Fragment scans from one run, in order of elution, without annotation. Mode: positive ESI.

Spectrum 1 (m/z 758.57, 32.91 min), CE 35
strong (>30%): 715.53 739.41 713.39 617.37 741.39 740.38 723.29 728.50 722.37 502.18 716.41 618.44
medium (5-30%): 474.98 714.52 727.49 711.31 721.32 693.59 707.66 628.30 622.70 642.12 675.50 499.34 712.54 704.59 625.23 496.82

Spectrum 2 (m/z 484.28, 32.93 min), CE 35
strong (>30%): 248.94
medium (5-30%): 231.16 392.93 304.20 304.88
weak (<5%): 392.11 322.91 145.13 461.15 465.47 466.26 359.12 341.12 282.08 309.27 284.13 349.73 295.25 353.27 302.81 467.18

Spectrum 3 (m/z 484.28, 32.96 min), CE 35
strong (>30%): 248.94
medium (5-30%): 231.06 392.60 304.67
weak (<5%): 323.00 144.95 465.72 322.05 359.07 466.51 284.07 423.39 200.99 340.96

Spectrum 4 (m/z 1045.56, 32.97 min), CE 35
strong (>30%): 1010.47 915.14 928.50 983.38 970.04 1002.77 805.84 1008.08 507.25 866.91 883.73 903.26
medium (5-30%): 922.91 954.46 1000.31 894.31 989.90 899.80 1001.84 455.26 899.07

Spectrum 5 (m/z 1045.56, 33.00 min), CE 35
strong (>30%): 589.86 1028.03 948.26 471.12 899.63
medium (5-30%): 485.61 737.23 1002.50 970.09 991.07 517.35 1028.73 883.96 907.66 801.46

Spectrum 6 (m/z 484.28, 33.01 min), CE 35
strong (>30%): 248.94
medium (5-30%): 230.97 392.79 304.84
weak (<5%): 322.93 144.92 358.84 340.99 304.17 466.43 410.35 284.00 322.21 465.49 451.96 335.10

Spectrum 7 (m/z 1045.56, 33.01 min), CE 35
strong (>30%): 851.12 1029.81 785.32 987.20 826.91 1003.67 996.94 671.38
medium (5-30%): 1028.79 861.23 885.30 683.50 833.40 882.83 758.85

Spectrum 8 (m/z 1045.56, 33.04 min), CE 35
strong (>30%): 983.52 912.26 1045.77 884.64 848.28
medium (5-30%): 1001.71 956.17 988.07 965.63 878.10 917.26 960.93 316.53 1003.80 948.68 573.27 721.44
weak (<5%): 1028.54

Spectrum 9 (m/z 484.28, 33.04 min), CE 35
strong (>30%): 249.02
medium (5-30%): 231.03 392.87 304.88 304.21
weak (<5%): 358.95 322.74 317.81 145.04 340.95 466.43 392.06 465.43 467.25 284.10 396.15 311.25 467.98 353.31 437.67 365.19 297.22 391.07 218.82

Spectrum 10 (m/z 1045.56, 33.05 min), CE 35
strong (>30%): 1030.17 718.41 504.32 1003.69 708.56 574.42 983.98 785.68 1000.66 926.94 962.89
medium (5-30%): 1001.70 755.41 953.75 939.50 899.03 746.28

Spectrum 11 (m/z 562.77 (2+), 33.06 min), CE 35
strong (>30%): 421.40
medium (5-30%): 542.51 439.54 519.70 519.00 544.35 482.31 553.10 548.89 422.39 553.97 501.35 427.58 483.08 505.76 481.31 448.22 354.91
weak (<5%): 417.40 551.13 523.35 545.40 491.33 463.33 499.68 490.38 502.77 696.01

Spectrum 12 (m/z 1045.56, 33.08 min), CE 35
strong (>30%): 1028.45 582.48 1000.28 983.39 884.45 1001.83 899.38 423.63 959.05 932.09
medium (5-30%): 586.53 471.49 402.03 926.59 1003.53 701.40 883.42 966.99 672.29 904.10 989.85 708.20
weak (<5%): 869.55

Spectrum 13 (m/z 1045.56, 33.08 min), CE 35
strong (>30%): 962.37 986.14 800.88 601.35 1003.48 845.07 562.44
medium (5-30%): 1011.46 959.53 884.55 450.60 881.88 989.51 892.47 1029.36 979.30 835.28 743.40 311.08 821.27

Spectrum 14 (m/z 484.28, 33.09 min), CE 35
strong (>30%): 248.98
medium (5-30%): 230.99 304.75 392.91 466.15 359.28 145.01 322.63
weak (<5%): 323.58 341.20 465.33 440.15 425.15 452.36 284.26 395.28 460.76 218.59 475.09 377.15 410.86 303.62 443.63 396.30 352.44 450.69 368.18 317.51

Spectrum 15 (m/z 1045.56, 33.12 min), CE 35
strong (>30%): 899.15 423.44 581.52
medium (5-30%): 983.23 884.51 1001.46 418.13 1012.59 511.27 1028.44 718.92 675.03 900.16 917.04 821.49 972.60 914.57 737.67 706.81 736.75 999.98 565.13 669.51 466.43 599.41 686.90 720.04 762.37

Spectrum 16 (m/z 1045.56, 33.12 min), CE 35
strong (>30%): 885.56 1029.40 962.61 407.39 484.99 983.14 799.40 423.54 383.34 988.52 950.89
medium (5-30%): 984.62 599.40 959.51 753.56 844.67 1003.76 869.00 999.46 707.50 700.49 907.84 845.65 769.18

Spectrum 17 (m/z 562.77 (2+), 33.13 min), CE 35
strong (>30%): 542.33 421.52
medium (5-30%): 545.31 519.45 439.46 441.18 544.44 420.86 517.48 414.94 481.19 342.39 501.54 505.07 503.36 473.71 524.24 448.34 431.32 543.41 554.24 534.11 508.35 489.00 547.33 294.19 549.06 343.32

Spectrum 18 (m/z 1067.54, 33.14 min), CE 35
strong (>30%): 991.53 507.25 965.52
medium (5-30%): 445.22 921.53 331.15 489.22 427.23 415.28 845.59
weak (<5%): 947.63 683.65 759.39 349.28 391.31 525.34 819.65

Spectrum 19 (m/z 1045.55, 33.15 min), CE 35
strong (>30%): 899.20 581.32 423.38 718.93
medium (5-30%): 669.30 511.50 898.48 884.44 763.09 972.92 599.49 892.86 707.34 405.47 1012.61 891.97 882.96 598.80 736.73 900.37 983.45 493.52 1026.97
weak (<5%): 982.33 441.55 1028.69 582.13 869.36

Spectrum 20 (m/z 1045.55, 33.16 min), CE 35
strong (>30%): 983.86 537.41 1003.42 847.84 407.17 753.17 1001.68 631.16 813.79 885.62 755.43 839.35
medium (5-30%): 706.71 653.49 582.50

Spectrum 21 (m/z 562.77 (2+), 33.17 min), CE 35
strong (>30%): 542.35
medium (5-30%): 545.37 421.60 482.39 544.44 527.23 532.50 391.46 582.81 519.43
weak (<5%): 541.20 453.43 461.22 179.16 481.27 308.98 372.16 258.81 472.45 340.16 549.29 191.08 429.45 431.14 960.13 289.40 859.07 518.65

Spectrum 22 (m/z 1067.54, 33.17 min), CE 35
strong (>30%): 991.55 507.21 965.55
medium (5-30%): 445.26 921.55 489.30 331.21 427.22 415.24 947.56 845.47
weak (<5%): 683.56 759.32 525.19 299.06 349.31 819.24 992.32 933.73

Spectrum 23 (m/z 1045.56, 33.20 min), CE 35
strong (>30%): 738.83 901.27 899.99 1029.53 988.41 841.73 852.06
medium (5-30%): 974.41 839.88 952.93
weak (<5%): 959.98

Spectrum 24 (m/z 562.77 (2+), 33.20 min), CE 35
strong (>30%): 542.37
medium (5-30%): 481.02 544.35 545.34 562.61 421.32 415.31 501.14 519.45 503.32 405.21
weak (<5%): 439.28 432.96 499.59 517.08 526.89 248.83 473.30 284.27 591.62 358.33 540.96 393.63 253.23 457.76 442.47 553.00 491.56

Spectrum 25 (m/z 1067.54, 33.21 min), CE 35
strong (>30%): 991.55 507.25 965.57
medium (5-30%): 445.22 921.50 331.26 489.13 415.21 427.26 947.62
weak (<5%): 845.60 683.66 349.21 759.60 933.69 525.31 391.15 857.53 819.38

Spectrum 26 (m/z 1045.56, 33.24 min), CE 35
strong (>30%): 974.60 984.52
medium (5-30%): 442.51 747.09 951.95 744.54 941.98 711.61 849.46 1002.57 1003.82 882.52 1029.00 990.87 518.51
weak (<5%): 1029.67 848.23

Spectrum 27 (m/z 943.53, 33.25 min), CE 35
strong (>30%): 920.00 599.15 796.86 423.48 551.27 441.29
medium (5-30%): 897.77 898.75 797.65 925.38 781.70 889.22 783.14 735.51 304.96 675.12 745.44 754.86 727.59 403.44 803.75 660.38 523.08 787.38 467.22 629.63 751.26 909.51

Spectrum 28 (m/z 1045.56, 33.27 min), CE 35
strong (>30%): 982.44 983.48 581.48
medium (5-30%): 423.51 899.60 719.06 587.22 900.30 511.77 1002.60 736.78 1030.02 670.43
weak (<5%): 1026.25 990.16 441.07 1027.95 884.82 712.62 891.83 599.22 988.91 669.71 422.75 818.36 557.81 424.47 1013.70

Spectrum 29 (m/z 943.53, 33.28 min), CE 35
strong (>30%): 616.99 796.94 798.13 925.57 581.44 884.26
medium (5-30%): 780.98 897.75 739.24 638.40 634.93 600.41 564.65 886.85 531.37 423.21 441.01 859.93 603.49 915.70 569.61 926.49 934.17 911.36 421.59 556.27 604.84 793.29

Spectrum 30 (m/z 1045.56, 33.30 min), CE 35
strong (>30%): 982.36
medium (5-30%): 981.25
weak (<5%): 1027.53 876.26 983.03 1001.97 987.45 735.56 966.15 1017.98 898.40 452.43 497.64 678.39 869.70

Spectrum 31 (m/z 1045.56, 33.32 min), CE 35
strong (>30%): 983.45
medium (5-30%): 982.42 1015.70 1009.45 1004.46 685.86 703.50 828.63 704.51 866.49
weak (<5%): 740.68 791.42 469.50 830.49 317.32 670.07 1025.76 849.45 981.25 581.97 771.83 945.41 884.68 688.43 594.61 496.36

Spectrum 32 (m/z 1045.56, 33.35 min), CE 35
strong (>30%): 982.55 981.41
medium (5-30%): 987.73
weak (<5%): 1000.82 1016.52 751.14 669.21 1026.97 484.38 740.56 1017.75 1001.49 960.21 882.53 762.91 883.88 707.55 1027.71 926.40 986.71

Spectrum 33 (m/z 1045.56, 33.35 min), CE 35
strong (>30%): 983.43
medium (5-30%): 1016.59 1028.31 988.84 900.15 982.20 961.26 879.71 1022.58 996.12 748.20 1000.63
weak (<5%): 623.92 884.48 925.20 721.09 594.43 888.28 777.31

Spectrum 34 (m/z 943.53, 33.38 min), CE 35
strong (>30%): 870.60 582.25 511.96 860.53 927.48 667.41 855.81 681.30 839.26 798.49 442.40 733.18 901.79 424.52 871.63 769.15 809.79 901.11
medium (5-30%): 423.69 505.57 406.37 661.41 868.65 849.11 506.47 604.34 899.69 696.36

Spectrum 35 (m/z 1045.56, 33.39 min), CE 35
strong (>30%): 982.55
medium (5-30%): 981.75 1027.55
weak (<5%): 987.27 924.40 999.42 822.27

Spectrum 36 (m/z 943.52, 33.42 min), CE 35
strong (>30%): 799.31 268.29 769.04
medium (5-30%): 589.60 927.76 442.52 441.27 681.56 583.54 765.02 600.95 866.34 636.43 601.57 422.97 425.07 607.32 723.51 667.48 797.84 860.76 340.88 606.25 881.94 813.03 648.27 901.44 564.91

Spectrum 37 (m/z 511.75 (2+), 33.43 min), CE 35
strong (>30%): 491.33
medium (5-30%): 493.29
weak (<5%): 500.62 467.51 451.20 283.09 494.25 502.95 454.54 508.38 479.47 223.26 367.07 421.28 480.39 339.25 379.33 381.38 267.27 295.25 347.26 184.10 453.33 155.21 239.15 576.58 325.17 452.61

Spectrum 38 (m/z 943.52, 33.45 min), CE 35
strong (>30%): 681.41 599.60 667.42 442.30 798.99 519.58 441.42
medium (5-30%): 636.30 548.22 630.58 863.05 815.27 605.28 473.59 768.74 581.61 851.16 783.05 537.49 635.44 712.90 769.45 406.72 405.42 772.74 859.62 693.59 347.48

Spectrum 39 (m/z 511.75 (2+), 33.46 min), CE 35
strong (>30%): 491.36
weak (<5%): 493.43 453.11 511.43 467.41 481.15 494.21 265.15 451.40 502.08 365.68 221.32 223.34 492.78 423.28 323.26 465.07 335.26 377.27 282.93 381.32 375.42 267.11

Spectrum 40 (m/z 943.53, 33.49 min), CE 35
strong (>30%): 783.43 799.09 848.01 442.80 881.33 796.82 604.52 761.36
medium (5-30%): 667.62 902.70 678.58 681.36 907.61 651.37 727.27 320.05 554.96 899.61 613.53 607.35 297.34 901.51 747.28 769.42 617.52 618.38 882.40

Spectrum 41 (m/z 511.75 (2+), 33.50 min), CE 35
strong (>30%): 491.39
weak (<5%): 511.61 494.30 493.48 309.31 379.33 468.47 295.34 447.67 495.69 423.11 479.40 249.32 293.30 325.09 475.56 382.65 251.22 393.15 269.08 467.28 465.48 209.23 351.29 305.40 428.91 325.76 466.40

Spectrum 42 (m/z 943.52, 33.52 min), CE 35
strong (>30%): 799.30 600.45 442.92 901.54 768.95 618.08 798.22 607.12
medium (5-30%): 913.14 424.64 403.29 926.30 443.57 579.43 583.43 860.20 867.59 883.68 681.70 601.36 909.58 599.43 787.58 322.95 606.38 747.85 282.22 927.05

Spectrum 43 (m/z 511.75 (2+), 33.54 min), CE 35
strong (>30%): 491.27
medium (5-30%): 493.23 309.26 502.65 453.12 367.21 500.08 267.27 511.49 437.30 451.45 494.44
weak (<5%): 411.19 323.27 379.93 467.53 195.21 475.30 393.30 327.18 235.19 209.15 450.47 454.00 321.67 381.34 429.19 311.29

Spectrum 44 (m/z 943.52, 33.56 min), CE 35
strong (>30%): 667.60 901.62 899.30 618.36 927.11 709.58 666.94 843.57 798.30 799.46 681.60 601.13 369.35 692.58
medium (5-30%): 605.54 872.13 603.58 697.01 659.35 880.56 783.91 811.51 916.82 864.79 578.69 423.74 881.87 885.80

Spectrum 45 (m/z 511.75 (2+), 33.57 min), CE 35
strong (>30%): 491.25
medium (5-30%): 493.22 387.11 465.24 309.23 481.32 467.52 422.62 479.45 381.17 452.52 475.36 423.46 483.46 367.34
weak (<5%): 327.27 494.33 466.36 453.51 323.31 451.00 540.68 411.51 339.37 281.31 409.22 430.50 449.16

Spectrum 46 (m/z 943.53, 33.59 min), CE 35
strong (>30%): 921.59 599.68 618.16 926.53 797.36 897.78 798.35 441.73 661.52 641.25 858.85 442.53 424.60
medium (5-30%): 780.59 764.12 423.48 714.43 598.74 667.36 617.17 859.69 565.21 600.55 768.69 716.41 759.51 898.55 912.27

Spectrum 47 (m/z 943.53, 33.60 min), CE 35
strong (>30%): 927.46 681.48 922.49 908.48 667.49 934.61 693.18
medium (5-30%): 835.70 854.80 799.15 601.15 857.33 787.19 803.88 839.70 717.42 780.75 600.42 898.64 618.71 289.18 860.34 519.43 867.57 499.04 617.12 843.52 889.66

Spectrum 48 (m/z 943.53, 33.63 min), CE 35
strong (>30%): 798.23 599.37 859.45 846.55 929.07 600.11
medium (5-30%): 605.14 925.63 797.21 897.43 646.77 926.45 681.42 677.69 442.36 423.49 763.04 898.29 882.40 702.62 912.26 618.12 812.26 478.32 789.53 826.22 900.31 881.47

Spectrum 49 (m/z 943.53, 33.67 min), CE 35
strong (>30%): 898.51 859.27 798.37 927.97 600.36 773.98 925.75 797.77 472.82 795.25 926.38 881.32 599.54 896.91 742.46 912.23 885.51 750.05 424.50 441.93 900.65
medium (5-30%): 442.56 698.03 818.06 650.56 689.33 618.07 756.45

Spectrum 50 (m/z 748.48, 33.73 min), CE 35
strong (>30%): 730.39 589.43 607.50
medium (5-30%): 606.89
weak (<5%): 313.41 351.22 277.29 712.65 704.64 687.04 703.63

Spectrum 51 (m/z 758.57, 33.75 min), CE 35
strong (>30%): 715.39
medium (5-30%): 740.32 716.50 713.43 739.35 722.50 617.54 717.21 672.73 721.11 741.52 615.55 502.45 712.30 711.04 478.43 659.06 429.52 714.45 694.56 734.77 601.06 625.87 693.62 696.68 597.22 595.44 738.42

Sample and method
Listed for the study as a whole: Medicago truncatula, blank sample
Instrument: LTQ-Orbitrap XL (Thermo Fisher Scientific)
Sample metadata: tissue: shoot; treatment: 34S-labeled; organism: Medicago truncatula; cultivar: Jemalong A17
Project: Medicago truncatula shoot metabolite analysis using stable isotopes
